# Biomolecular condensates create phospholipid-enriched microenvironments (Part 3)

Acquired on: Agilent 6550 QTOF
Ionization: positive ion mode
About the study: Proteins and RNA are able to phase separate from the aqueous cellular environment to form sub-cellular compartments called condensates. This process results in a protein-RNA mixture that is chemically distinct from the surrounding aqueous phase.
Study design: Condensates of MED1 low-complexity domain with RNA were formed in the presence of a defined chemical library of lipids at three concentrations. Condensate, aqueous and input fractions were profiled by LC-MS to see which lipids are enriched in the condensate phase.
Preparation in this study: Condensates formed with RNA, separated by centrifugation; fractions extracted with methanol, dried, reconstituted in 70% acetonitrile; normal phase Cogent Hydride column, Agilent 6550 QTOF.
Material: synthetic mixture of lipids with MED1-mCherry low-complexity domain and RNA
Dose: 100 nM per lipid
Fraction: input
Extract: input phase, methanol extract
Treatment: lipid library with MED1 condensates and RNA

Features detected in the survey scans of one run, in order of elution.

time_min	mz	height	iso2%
26.11	327.079	8.8e3	-
26.11	231.174	8.4e3	-
26.11	317.056	8.3e3	-
26.11	297.223	8.3e3	-
26.13	275.237	1.4e4	-
26.13	190.108	9.9e3	-
26.13	183.139	8.7e3	-
26.13	280.259	7.6e3	-
26.14	296.212	3.5e4	-
26.14	160.055	3.4e4	-
26.14	265.248	3.3e4	-
26.14	219.168	3.1e4	-
26.14	328.207	2.9e4	-
26.14	241.210	2.7e4	-
26.14	316.078	2.6e4	-
26.14	213.143	2.3e4	-
26.14	255.227	2.2e4	-
26.14	207.169	1.9e4	-
26.14	214.085	1.9e4	-
26.14	267.189	1.8e4	-
26.14	199.163	1.8e4	-
26.14	127.070	1.6e4	-
26.14	283.259	1.4e4	-
26.14	229.082	1.2e4	-
26.14	211.164	1.1e4	-
26.14	217.116	1.1e4	-
26.14	163.105	1.0e4	-
26.14	229.174	9.9e3	-
26.14	313.140	9.5e3	-
26.14	211.199	9.2e3	-
26.14	167.065	8.6e3	-
26.14	303.263	8.6e3	-
26.14	215.157	8.3e3	-
26.14	255.188	8.3e3	-
26.14	185.112	7.8e3	-
26.14	159.098	7.5e3	-
26.14	292.267	7.4e3	-
26.14	285.129	7.4e3	-
26.14	150.021	7.3e3	-
26.14	99.076	6.9e3	-
26.16	204.115	3.7e4	-
26.16	333.168	2.3e4	-
26.16	245.190	1.4e4	-
26.16	166.094	9.1e3	-
26.16	150.027	8.0e3	-
26.18	267.118	4.0e4	-
26.18	249.179	3.7e4	-
26.18	195.096	3.2e4	-
26.18	162.094	3.2e4	-
26.18	323.128	3.2e4	-
26.18	261.103	2.9e4	-
26.18	174.071	2.9e4	-
26.18	227.155	2.7e4	-
26.18	227.195	2.7e4	-
26.18	299.157	2.6e4	-
26.18	137.055	2.6e4	-
26.18	347.179	2.4e4	-
26.18	183.096	2.2e4	-
26.18	205.154	2.1e4	-
26.18	187.091	2.1e4	-
26.18	197.076	2.0e4	-
26.18	195.132	1.9e4	-
26.18	153.085	1.7e4	-
26.18	175.106	1.6e4	-
26.18	261.236	1.6e4	-
26.18	201.082	1.6e4	-
26.18	211.092	1.5e4	-
26.18	210.116	1.5e4	-
26.18	193.117	1.4e4	-
26.18	310.120	1.4e4	-
26.18	247.200	1.4e4	-
26.18	181.117	1.4e4	-
26.18	270.171	1.2e4	-
26.18	275.160	1.2e4	-
26.18	247.088	1.1e4	-
26.18	249.141	1.1e4	-
26.18	250.107	1.1e4	-
26.18	199.091	9.2e3	-
26.18	268.157	8.8e3	-
26.18	278.258	8.5e3	-
26.18	181.080	7.9e3	-
26.18	327.073	7.7e3	-
26.21	299.163	2.7e4	-
26.21	273.221	1.7e4	-
26.21	242.177	1.4e4	-
26.21	250.113	1.3e4	-
26.21	133.051	1.1e4	-
26.21	270.144	9.5e3	-
26.21	167.144	7.3e3	-
26.23	280.164	1.6e4	-
26.23	167.071	8.7e3	-
26.24	327.208	3.5e4	-
26.24	265.254	3.5e4	-
26.24	219.174	3.4e4	-
26.24	138.092	2.8e4	-
26.24	227.202	2.6e4	-
26.24	239.128	2.5e4	-
26.24	247.131	2.3e4	-
26.24	289.249	1.7e4	-
26.24	279.269	1.6e4	-
26.24	121.064	1.1e4	-
26.24	122.097	1.1e4	-
26.24	121.050	1.1e4	-
26.24	159.103	9.2e3	-
26.24	278.263	9.0e3	-
26.26	214.091	1.8e4	-
26.26	291.230	1.5e4	-
26.26	239.199	1.5e4	-
26.26	283.267	1.5e4	-
26.26	386.256	1.3e4	-
26.26	228.233	1.2e4	-
26.26	261.186	1.1e4	-
26.26	280.197	8.8e3	-
26.26	185.118	7.9e3	-
26.26	101.060	7.6e3	-
26.28	296.218	3.9e4	-
26.28	123.045	1.8e4	-
26.29	195.103	3.4e4	-
26.29	285.171	3.0e4	-
26.29	339.227	1.3e4	-
26.29	269.209	1.2e4	-
26.29	177.056	1.0e4	-
26.31	269.175	4.0e4	-
26.31	255.233	2.4e4	-
26.31	344.116	2.2e4	-
26.31	199.170	1.9e4	-
26.31	223.125	1.6e4	-
26.31	314.097	1.4e4	-
26.31	217.159	1.0e4	-
26.34	224.129	3.4e4	-
26.34	342.227	2.8e4	-
26.34	241.217	2.7e4	-
26.34	261.222	1.5e4	-
26.34	358.224	1.5e4	-
26.34	265.215	1.3e4	-
26.34	264.243	1.1e4	-
26.38	275.249	1.2e4	-
26.39	155.071	3.5e4	-
26.39	137.060	2.9e4	-
26.39	207.175	1.9e4	-
26.39	251.129	1.3e4	-
26.39	241.146	1.0e4	-
26.39	243.171	9.0e3	-
26.39	241.180	8.6e3	-
26.41	162.100	3.5e4	-
26.41	340.216	1.4e4	-
26.41	266.184	1.4e4	-
26.41	281.176	1.4e4	-
26.41	279.230	1.2e4	-
26.41	211.206	1.1e4	-
26.44	239.233	9.2e3	-
26.44	255.195	8.5e3	-
26.46	313.194	2.8e4	-
26.46	236.098	1.8e4	-
26.46	229.089	1.4e4	-
26.46	177.128	1.3e4	-
26.46	275.166	1.2e4	-
26.46	313.147	1.1e4	-
26.46	215.164	1.1e4	-
26.48	282.280	2.5e4	-
26.48	420.332	2.2e4	-
26.48	213.186	2.2e4	-
26.48	269.248	2.0e4	-
26.48	253.216	1.4e4	-
26.48	268.229	1.3e4	-
26.48	211.170	1.2e4	-
26.48	177.057	1.0e4	-
26.48	342.199	1.0e4	-
26.48	170.090	9.9e3	-
26.49	253.179	1.5e4	-
26.49	281.250	1.1e4	-
26.49	210.157	9.5e3	-
26.49	181.086	9.4e3	-
26.51	163.040	3.6e4	-
26.51	275.257	1.3e4	-
26.52	227.161	3.1e4	-
26.52	205.087	2.5e4	-
26.52	153.092	2.0e4	-
26.52	310.126	1.8e4	-
26.52	287.237	1.7e4	-
26.52	233.191	1.5e4	-
26.52	123.081	1.3e4	-
26.52	247.169	1.1e4	-
26.52	250.188	1.0e4	-
26.52	207.139	9.6e3	-
26.54	183.102	2.4e4	-
26.54	133.051	1.0e4	-
26.54	223.098	1.0e4	-
26.54	217.159	9.1e3	-
26.57	267.232	1.2e4	-
26.57	303.270	1.0e4	-
26.61	213.149	2.5e4	-
26.61	187.097	2.3e4	-
26.61	247.206	1.6e4	-
26.61	102.092	1.2e4	-
26.61	339.222	1.1e4	-
26.61	278.265	9.7e3	-
26.62	163.112	1.2e4	-
26.62	197.120	1.0e4	-
26.64	284.202	1.2e4	-
